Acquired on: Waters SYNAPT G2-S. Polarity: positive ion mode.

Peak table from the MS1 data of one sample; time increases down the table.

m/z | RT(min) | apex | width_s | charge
377.117 | 9.19 | 3.4e2 | 28 | -
366.240 | 9.24 | 1.8e3 | 17 | -
282.279 | 9.24 | 1.4e3 | 20 | -
343.132 | 9.24 | 9.5e2 | 28 | -
360.240 | 9.24 | 6.3e2 | 56 | -
315.178 | 9.24 | 4.3e2 | 41 | -
349.235 | 9.24 | 3.8e2 | 53 | -
327.100 | 9.32 | 1.1e3 | 17 | -
305.245 | 9.32 | 9.7e2 | 20 | -
263.237 | 9.32 | 6.3e2 | 20 | -
374.302 | 9.38 | 2.0e3 | 20 | -
385.291 | 9.38 | 1.7e3 | 20 | -
561.396 | 9.38 | 1.4e3 | 28 | -
535.324 | 9.38 | 1.1e3 | 25 | -
357.240 | 9.38 | 6.9e2 | 28 | -
575.410 | 9.38 | 5.4e2 | 45 | -
163.098 | 9.38 | 4.5e2 | 20 | -
623.376 | 9.38 | 4.5e2 | 24 | -
283.264 | 9.38 | 3.0e2 | 25 | -
491.296 | 9.46 | 8.7e2 | 15 | -
622.469 | 9.46 | 7.1e2 | 28 | -
285.204 | 9.46 | 5.3e2 | 195 | -
132.078 | 9.46 | 4.2e2 | 210 | -
174.092 | 9.46 | 3.6e2 | 33 | -
430.249 | 9.46 | 2.8e2 | 32 | -
359.106 | 9.46 | 2.7e2 | 20 | -
403.245 | 9.52 | 2.5e3 | 17 | -
166.085 | 9.52 | 1.1e3 | 235 | -
271.188 | 9.52 | 5.2e2 | 40 | -
160.097 | 9.52 | 5.0e2 | 73 | -
467.300 | 9.52 | 4.1e2 | 32 | -
376.219 | 9.52 | 3.1e2 | 28 | -
318.121 | 9.52 | 2.1e2 | 33 | -
373.232 | 9.58 | 1.6e3 | 24 | -
389.207 | 9.58 | 1.1e3 | 24 | -
319.261 | 9.58 | 6.3e2 | 17 | -
362.763 | 9.58 | 3.6e2 | 93 | -
289.069 | 9.58 | 3.1e2 | 33 | -
547.364 | 9.58 | 3.0e2 | 28 | -
229.156 | 9.58 | 2.5e2 | 68 | -
441.320 | 9.58 | 2.2e2 | 33 | -
339.249 | 9.66 | 8.9e2 | 20 | -
383.275 | 9.66 | 7.6e2 | 37 | -
187.145 | 9.66 | 5.6e2 | 248 | -
134.071 | 9.66 | 5.0e2 | 243 | -
621.272 | 9.66 | 4.8e2 | 32 | -
647.438 | 9.66 | 2.4e2 | 17 | -
425.288 | 9.72 | 2.3e3 | 12 | -
216.837 | 9.72 | 1.5e3 | 146 | -
261.110 | 9.72 | 1.2e3 | 250 | -
353.208 | 9.72 | 6.1e2 | 28 | -
138.055 | 9.72 | 5.6e2 | 62 | -
139.087 | 9.72 | 4.8e2 | 205 | -
104.071 | 9.72 | 4.4e2 | 238 | -
382.316 | 9.72 | 3.3e2 | 28 | -
231.121 | 9.72 | 3.2e2 | 57 | -
665.295 | 9.72 | 2.8e2 | 82 | -
537.354 | 9.80 | 2.3e3 | 20 | -
521.380 | 9.80 | 2.2e3 | 17 | -
282.280 | 9.80 | 1.5e3 | 17 | -
270.280 | 9.80 | 1.0e3 | 20 | -
207.111 | 9.80 | 8.0e2 | 278 | -
301.163 | 9.80 | 7.1e2 | 57 | -
401.146 | 9.80 | 5.8e2 | 37 | -
151.087 | 9.80 | 5.3e2 | 125 | -
577.246 | 9.80 | 4.0e2 | 142 | -
151.098 | 9.80 | 3.7e2 | 69 | -
242.848 | 9.80 | 3.6e2 | 24 | -
515.355 | 9.80 | 3.4e2 | 25 | -
218.836 | 9.80 | 3.1e2 | 37 | -
329.230 | 9.80 | 3.1e2 | 45 | -
201.864 | 9.80 | 3.0e2 | 28 | -
167.079 | 9.80 | 2.6e2 | 28 | -
427.303 | 9.85 | 1.3e3 | 37 | -
325.235 | 9.85 | 1.0e3 | 28 | -
233.078 | 9.85 | 6.7e2 | 110 | -
305.158 | 9.85 | 5.0e2 | 105 | -
377.178 | 9.85 | 4.0e2 | 85 | -
174.083 | 9.85 | 3.4e2 | 122 | -
255.123 | 9.85 | 3.0e2 | 28 | -
185.888 | 9.85 | 2.9e2 | 17 | -
241.179 | 9.85 | 2.9e2 | 37 | -
184.889 | 9.93 | 1.9e3 | 100 | -
136.049 | 9.93 | 6.3e2 | 37 | -
252.876 | 9.93 | 6.2e2 | 93 | -
471.328 | 9.93 | 4.8e2 | 24 | -
143.981 | 9.93 | 3.5e2 | 53 | -
846.698 | 9.93 | 3.4e2 | 48 | -
194.131 | 9.93 | 3.0e2 | 57 | -
142.986 | 9.93 | 2.2e2 | 28 | -
200.863 | 9.99 | 1.6e3 | 182 | -
199.181 | 9.99 | 1.3e3 | 142 | -
341.245 | 9.99 | 1.1e3 | 20 | -
250.178 | 9.99 | 1.0e3 | 28 | -
779.150 | 9.99 | 4.6e2 | 68 | 1
258.279 | 9.99 | 4.3e2 | 62 | -
179.119 | 9.99 | 3.4e2 | 73 | -
719.524 | 9.99 | 2.9e2 | 40 | -
100.076 | 9.99 | 2.7e2 | 65 | -
488.784 | 9.99 | 2.6e2 | 53 | -
378.736 | 9.99 | 2.2e2 | 32 | -
457.349 | 10.05 | 1.7e3 | 24 | -
413.323 | 10.05 | 1.7e3 | 15 | -
232.811 | 10.05 | 6.8e2 | 73 | -
284.823 | 10.05 | 6.1e2 | 65 | -
533.218 | 10.05 | 4.4e2 | 53 | -
300.789 | 10.05 | 2.9e2 | 60 | -
760.724 | 10.05 | 2.8e2 | 32 | -
410.845 | 10.05 | 2.3e2 | 24 | -
122.097 | 10.13 | 8.5e2 | 125 | -
152.022 | 10.13 | 5.1e2 | 202 | -
845.698 | 10.13 | 4.5e2 | 113 | -
758.221 | 10.13 | 4.4e2 | 40 | 1
221.075 | 10.13 | 3.1e2 | 25 | -
313.161 | 10.13 | 3.0e2 | 65 | -
322.868 | 10.13 | 3.0e2 | 28 | -
336.838 | 10.19 | 6.2e2 | 92 | -
153.066 | 10.19 | 5.2e2 | 118 | -
320.864 | 10.19 | 4.8e2 | 73 | -
258.822 | 10.19 | 4.8e2 | 88 | -
139.123 | 10.19 | 4.4e2 | 85 | -
168.114 | 10.19 | 3.9e2 | 81 | -
176.067 | 10.19 | 2.9e2 | 44 | -
681.273 | 10.19 | 2.7e2 | 33 | -
404.825 | 10.19 | 2.7e2 | 32 | -
204.123 | 10.19 | 2.1e2 | 37 | -
289.125 | 10.27 | 1.3e3 | 80 | -
114.067 | 10.27 | 1.2e3 | 255 | -
176.119 | 10.27 | 8.0e2 | 238 | -
333.151 | 10.27 | 5.6e2 | 210 | -
621.273 | 10.27 | 5.0e2 | 57 | -
352.811 | 10.27 | 4.7e2 | 173 | -
682.791 | 10.27 | 3.5e2 | 44 | -
313.236 | 10.27 | 3.2e2 | 53 | -
611.184 | 10.27 | 2.1e2 | 32 | -
402.358 | 10.33 | 7.4e2 | 150 | -
157.084 | 10.33 | 4.2e2 | 80 | -
427.210 | 10.33 | 4.1e2 | 25 | -
277.104 | 10.33 | 3.7e2 | 50 | -
420.798 | 10.33 | 3.0e2 | 25 | -
308.208 | 10.33 | 2.8e2 | 61 | -
504.757 | 10.33 | 2.5e2 | 20 | -
261.131 | 10.41 | 8.5e2 | 113 | -
333.094 | 10.41 | 7.6e2 | 213 | -
421.147 | 10.41 | 6.0e2 | 231 | -
818.670 | 10.41 | 5.0e2 | 44 | -
227.127 | 10.41 | 4.7e2 | 60 | -
284.294 | 10.46 | 1.3e3 | 20 | -
495.338 | 10.46 | 1.2e3 | 25 | -
385.235 | 10.46 | 1.2e3 | 15 | -
405.173 | 10.46 | 9.3e2 | 153 | -
243.121 | 10.46 | 7.8e2 | 235 | -
221.163 | 10.46 | 5.2e2 | 125 | -
401.141 | 10.46 | 4.5e2 | 80 | -
365.105 | 10.46 | 4.5e2 | 53 | -
452.833 | 10.46 | 4.2e2 | 57 | -
181.096 | 10.46 | 3.7e2 | 61 | -
472.812 | 10.46 | 3.6e2 | 110 | -
376.260 | 10.46 | 3.3e2 | 97 | -
190.134 | 10.46 | 3.3e2 | 65 | -
536.161 | 10.46 | 3.3e2 | 48 | -
202.862 | 10.46 | 3.2e2 | 53 | -
164.931 | 10.46 | 2.9e2 | 70 | -
579.268 | 10.46 | 2.8e2 | 32 | -
675.303 | 10.46 | 2.4e2 | 20 | -
677.476 | 10.46 | 2.1e2 | 44 | -
110.072 | 10.52 | 8.0e2 | 202 | -
331.209 | 10.52 | 6.4e2 | 110 | -
289.068 | 10.52 | 5.0e2 | 173 | -
498.898 | 10.52 | 3.8e2 | 92 | -
370.869 | 10.52 | 3.3e2 | 105 | -
276.872 | 10.52 | 2.9e2 | 28 | -
202.135 | 10.52 | 2.8e2 | 41 | -
182.058 | 10.60 | 9.6e2 | 145 | -
118.066 | 10.60 | 4.8e2 | 170 | -
133.077 | 10.60 | 4.3e2 | 65 | -
174.091 | 10.60 | 3.8e2 | 57 | -
153.103 | 10.60 | 3.7e2 | 138 | -
181.108 | 10.60 | 3.3e2 | 157 | -
637.247 | 10.60 | 3.3e2 | 60 | -
165.103 | 10.60 | 3.3e2 | 81 | -
280.097 | 10.60 | 3.2e2 | 28 | -
149.071 | 10.60 | 2.9e2 | 28 | -
375.214 | 10.66 | 1.5e3 | 250 | -
201.074 | 10.66 | 1.0e3 | 198 | -
236.168 | 10.66 | 8.7e2 | 145 | -
136.087 | 10.66 | 5.5e2 | 213 | -
287.147 | 10.66 | 4.3e2 | 45 | -
126.091 | 10.66 | 3.3e2 | 45 | -
702.861 | 10.66 | 2.9e2 | 64 | -
322.869 | 10.66 | 2.8e2 | 25 | -
218.920 | 10.66 | 2.7e2 | 57 | -
257.136 | 10.74 | 1.1e3 | 222 | -
230.140 | 10.74 | 8.9e2 | 24 | -
148.113 | 10.74 | 4.7e2 | 183 | -
362.150 | 10.74 | 4.1e2 | 50 | -
318.125 | 10.74 | 3.7e2 | 81 | -
744.757 | 10.74 | 3.3e2 | 65 | -
258.822 | 10.74 | 3.0e2 | 28 | -
367.152 | 10.80 | 1.1e3 | 25 | -
